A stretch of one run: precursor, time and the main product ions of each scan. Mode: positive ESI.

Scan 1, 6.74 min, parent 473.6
430.6|100.0, 176.7|69.4, 446.6|26.2, 350.8|19.5, 129.8|17.5, 145.8|17.3, 473.6|16.3, 431.6|15.6, 177.9|15.1, 252.7|14.3, 348.1|13.8, 180.7|12.8, 201.8|12.8, 224.8|12.8, 194.7|12.6, 98.8|12.3, 120.8|12.3, 186.7|12.3, 204.8|12.3, 412.7|12.3, 290.8|12.1, 430.5|12.1, 185.9|11.9, 376.2|11.4, 431.5|11.4, 110.1|11.1, 178.7|11.1, 279.9|10.9

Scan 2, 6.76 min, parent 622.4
282.6|100.0, 622.4|94.1, 340.8|42.8, 442.6|34.9, 202.8|23.1, 264.6|19.1, 443.6|17.9, 341.8|17.4, 176.7|16.0, 460.6|14.3, 604.4|11.9, 380.7|11.1, 265.6|10.3, 338.5|9.2, 620.5|9.1, 618.5|9.0, 619.5|8.8, 194.7|8.4, 136.9|7.5, 356.5|7.5, 381.7|7.5, 77.4|7.1, 282.7|6.8, 553.5|6.8, 283.6|6.7, 306.8|6.7, 438.7|6.5, 478.5|6.5

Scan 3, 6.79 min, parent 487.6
444.6|100.0, 176.7|81.7, 445.6|56.9, 364.8|48.8, 426.6|35.4, 487.6|34.1, 419.6|33.7, 446.6|30.9, 400.6|30.1, 436.5|25.6, 418.6|24.4, 45.8|23.6, 234.5|23.6, 151.3|22.8, 96.8|22.4, 194.7|21.5, 442.6|21.5, 372.7|20.7, 218.8|20.3, 444.1|20.3, 311.8|19.1, 442.8|19.1, 115.9|17.9, 314.9|17.9, 386.7|17.9, 395.9|17.9, 176.9|17.1, 371.4|17.1

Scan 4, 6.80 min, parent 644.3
464.6|100.0, 286.6|74.2, 641.5|67.4, 639.5|46.2, 519.7|45.5, 624.3|44.7, 287.6|43.9, 300.7|42.4, 251.8|41.7, 263.9|40.9, 353.3|40.9, 501.8|40.2, 641.5|40.2, 282.6|39.4, 94.7|38.6, 362.6|38.6, 370.6|37.9, 476.5|37.9, 286.8|37.1, 528.1|37.1, 174.9|36.4, 572.5|36.4, 490.3|35.6, 542.3|35.6, 641.5|35.6, 122.9|34.8, 394.6|34.8, 364.6|34.1

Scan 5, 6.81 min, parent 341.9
341.9|100.0, 229.9|19.0, 173.9|9.5, 158.7|8.4, 170.8|8.1, 146.9|7.9, 104.0|7.5, 112.8|6.9, 120.9|6.9, 136.7|6.8, 290.2|6.8, 341.8|6.7, 176.8|6.5, 128.9|6.4, 244.0|6.4, 148.8|6.3, 45.9|6.0, 298.6|6.0, 137.5|5.9, 288.8|5.9, 324.9|5.9, 116.9|5.8, 94.9|5.7, 218.7|5.7, 240.8|5.5, 138.3|5.4, 168.9|5.4, 282.3|5.4

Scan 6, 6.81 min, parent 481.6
340.8|100.0, 183.8|33.0, 341.8|29.4, 157.2|24.8, 146.2|20.2, 405.5|19.5, 133.2|19.2, 169.1|19.2, 175.9|19.2, 394.5|18.8, 396.5|18.8, 450.5|18.8, 102.8|18.4, 157.3|18.4, 300.7|18.4, 298.4|18.1, 370.6|18.1, 152.9|17.7, 275.1|17.7, 364.7|17.7, 114.1|17.4, 478.6|17.4, 134.9|17.0, 104.0|16.7, 156.9|16.3, 395.0|16.3, 114.5|16.0, 136.9|16.0

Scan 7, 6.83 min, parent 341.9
341.9|100.0, 229.9|48.8, 138.3|32.5, 230.6|30.6, 323.9|30.2, 108.9|27.3, 155.9|25.8, 230.9|25.8, 266.3|25.8, 122.8|24.9, 239.6|24.9, 224.7|23.9, 140.9|23.4, 178.8|23.4, 290.7|23.4, 152.8|23.0, 297.9|23.0, 162.9|22.5, 200.8|22.5, 65.5|22.0, 165.8|21.5, 124.9|21.1, 199.9|20.6, 237.7|20.6, 246.6|20.6, 146.9|19.6, 205.9|19.1, 106.9|17.7

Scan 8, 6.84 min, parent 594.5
594.5|100.0, 548.4|37.2, 104.0|17.8, 591.4|13.8, 525.7|12.1, 504.5|11.7, 302.6|11.1, 293.7|10.7, 176.8|9.9, 185.8|9.9, 583.5|9.5, 474.5|9.3, 592.5|9.3, 304.7|9.1, 111.0|8.9, 144.8|8.9, 303.4|8.9, 308.7|8.9, 471.3|8.9, 575.6|8.9, 342.4|8.7, 520.5|8.7, 141.8|8.5, 146.9|8.5, 162.7|8.5, 300.7|8.5, 508.5|8.5, 441.6|8.3

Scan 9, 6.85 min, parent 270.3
98.9|100.0, 208.8|60.0, 187.8|50.0, 198.7|49.2, 220.8|49.2, 180.7|45.8, 63.7|42.5, 154.7|42.5, 159.9|42.5, 124.3|37.5, 136.7|37.5, 193.7|36.7, 210.7|36.7, 226.6|36.7, 246.7|36.7, 200.8|35.8, 221.1|35.8, 269.9|33.3, 270.0|33.3, 118.7|32.5, 194.8|32.5, 120.8|31.7, 178.7|30.8, 172.7|30.0, 203.7|30.0, 249.6|30.0, 236.8|29.2, 243.9|29.2

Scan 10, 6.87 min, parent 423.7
423.8|100.0, 278.7|39.4, 82.1|38.7, 157.3|38.0, 177.1|37.3, 164.7|35.9, 106.8|35.2, 199.8|35.2, 250.8|34.5, 255.0|33.8, 286.7|33.8, 344.6|33.1, 289.7|32.4, 172.9|31.7, 232.7|31.7, 348.7|31.7, 137.4|31.0, 423.6|31.0, 129.3|29.6, 254.6|28.9, 138.4|28.2, 221.7|28.2, 296.7|27.5, 420.6|26.8, 420.8|26.8, 186.8|26.0, 334.7|26.0, 362.7|26.0

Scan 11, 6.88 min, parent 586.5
260.7|100.0, 126.9|76.5, 478.5|74.5, 98.9|56.9, 162.8|54.9, 261.7|52.9, 108.9|51.0, 45.0|50.0, 114.2|49.0, 86.7|48.0, 98.8|48.0, 111.0|48.0, 242.7|48.0, 334.6|48.0, 302.5|47.0, 101.1|46.1, 198.8|46.1, 326.8|46.1, 393.5|46.1, 442.6|46.1, 572.4|45.1, 71.7|43.1, 141.0|43.1, 58.9|42.2, 124.8|42.2, 262.7|42.2, 314.8|42.2, 460.9|42.2

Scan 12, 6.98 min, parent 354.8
214.7|100.0, 277.2|50.0, 136.7|48.0, 174.8|47.0, 257.9|46.0, 164.7|45.0, 215.7|44.0, 292.7|44.0, 296.2|43.0, 230.5|42.0, 260.2|42.0, 135.9|41.0, 180.8|41.0, 354.8|41.0, 112.8|40.0, 136.9|39.0, 193.8|39.0, 90.8|38.0, 179.7|37.0, 310.4|37.0, 241.5|35.0, 154.9|34.0, 294.8|34.0, 247.8|32.0, 342.7|32.0, 175.7|30.0, 354.7|30.0, 166.0|29.0

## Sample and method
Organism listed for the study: Bryozoans and Tunicates
Acquired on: maXis
Preparation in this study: Extracted with ethyl acetate and methanol; UPLC-MS/MS on a Bruker maXis qTOF.
Study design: Benthic interaction samples (mostly bryozoans and tunicates) were collected from ARMS plates in Moorea.
Extract: ethyl acetate and methanol
Setting: ARMS plates, Moorea, Pacific Ocean
Method: UPLC-MS/MS qTOF maXis
Dataset: Moorea Interactions 2014 UPLC-MS/MS qTOF Maxis
